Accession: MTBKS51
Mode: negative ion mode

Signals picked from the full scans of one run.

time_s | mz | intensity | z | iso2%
299 | 702.107 | 6.2e1 | - | -
299 | 439.988 | 4.4e1 | - | -
299 | 133.013 | 6.4e2 | 1 | -
299 | 115.002 | 2.5e2 | 1 | -
299 | 533.169 | 9.9e1 | - | -
299 | 428.101 | 6.0e1 | - | -
299 | 420.986 | 5.9e1 | - | -
299 | 463.935 | 5.2e1 | 1 | 78
300 | 561.128 | 5.2e1 | - | -
302 | 494.074 | 1.7e3 | 1 | 15
303 | 357.135 | 1.3e2 | - | -
303 | 519.185 | 6.0e1 | - | -
307 | 416.105 | 1.3e2 | - | -
307 | 119.049 | 4.5e1 | - | -
307 | 469.207 | 7.7e1 | - | -
307 | 417.132 | 4.3e1 | - | -
311 | 450.088 | 1.8e2 | 1 | 15
312 | 137.009 | 5.5e1 | - | -
314 | 979.343 | 4.5e1 | - | -
316 | 500.160 | 7.3e1 | - | -
316 | 501.156 | 7.2e1 | - | -
317 | 464.082 | 1.5e3 | - | -
317 | 465.096 | 2.9e2 | - | -
317 | 466.089 | 1.0e2 | - | -
317 | 533.022 | 6.8e1 | - | -
317 | 978.106 | 6.6e1 | - | -
317 | 478.083 | 1.3e3 | 1 | 18
317 | 561.010 | 2.5e2 | 1 | 17
317 | 947.168 | 4.9e1 | - | -
318 | 462.068 | 4.1e3 | - | -
321 | 821.316 | 1.1e2 | - | -
322 | 837.313 | 8.1e1 | - | -
325 | 116.928 | 5.3e1 | - | -
325 | 500.155 | 1.1e2 | 1 | -
326 | 500.147 | 9.9e1 | - | -
326 | 736.089 | 7.6e1 | 1 | -
326 | 591.167 | 1.2e3 | 1 | 7
327 | 691.094 | 7.0e1 | 1 | -
327 | 690.081 | 4.8e1 | - | -
342 | 543.169 | 5.4e1 | - | -
343 | 508.097 | 1.2e2 | 1 | -
343 | 492.104 | 9.3e1 | - | -
344 | 775.317 | 5.8e1 | - | -
344 | 601.264 | 4.5e1 | - | -
344 | 601.270 | 4.4e1 | - | -
345 | 591.168 | 5.6e2 | 1 | 9
351 | 464.103 | 3.0e2 | 1 | -
356 | 851.335 | 8.0e1 | - | -
356 | 521.329 | 4.6e1 | - | -
357 | 519.317 | 4.8e1 | - | -
358 | 835.337 | 9.3e1 | - | -
359 | 479.113 | 3.6e2 | - | -
359 | 494.102 | 2.6e2 | 1 | -
359 | 493.106 | 3.2e2 | - | -
359 | 953.222 | 3.0e2 | 1 | -
359 | 977.204 | 8.3e1 | - | -
359 | 1022.134 | 5.2e1 | - | -
359 | 496.092 | 4.6e1 | - | -
360 | 478.097 | 2.9e3 | - | -
360 | 477.093 | 2.7e3 | - | -
360 | 1006.137 | 2.3e2 | 1 | 41
360 | 556.066 | 1.6e2 | - | -
360 | 975.200 | 1.0e2 | - | -
360 | 476.621 | 8.6e1 | - | -
360 | 998.279 | 8.4e1 | - | -
360 | 547.039 | 7.6e1 | - | -
360 | 529.021 | 6.5e1 | - | -
360 | 480.105 | 1.9e2 | - | -
360 | 476.758 | 8.9e1 | - | -
360 | 1484.264 | 5.5e1 | - | -
360 | 546.071 | 5.4e1 | - | -
360 | 578.037 | 5.4e1 | - | -
360 | 969.222 | 4.8e1 | - | -
360 | 481.116 | 4.3e1 | - | -
361 | 575.024 | 3.8e2 | 1 | 24
361 | 428.105 | 4.3e1 | - | -
361 | 353.105 | 5.8e1 | - | -
361 | 495.099 | 5.7e1 | - | -
361 | 532.031 | 4.7e1 | - | -
362 | 476.069 | 4.9e3 | - | -
362 | 492.098 | 1.4e3 | - | -
362 | 591.016 | 5.8e1 | - | -
368 | 116.928 | 6.6e1 | - | -
371 | 591.169 | 1.1e2 | 1 | -
372 | 821.326 | 4.8e1 | 1 | -
375 | 137.008 | 4.4e1 | - | -
377 | 519.317 | 9.5e1 | - | -
378 | 519.312 | 8.0e1 | - | -
381 | 640.106 | 4.4e1 | - | -
389 | 623.196 | 4.6e1 | - | -
407 | 444.140 | 5.1e1 | - | -
417 | 137.009 | 4.7e1 | - | -
448 | 137.007 | 4.3e1 | - | -
480 | 562.101 | 4.4e1 | - | -
489 | 115.919 | 4.3e1 | - | -
524 | 137.008 | 4.4e1 | - | -
545 | 236.104 | 4.7e1 | - | -
560 | 530.089 | 6.1e1 | - | -
581 | 137.006 | 4.3e1 | - | -
624 | 137.009 | 4.3e1 | - | -
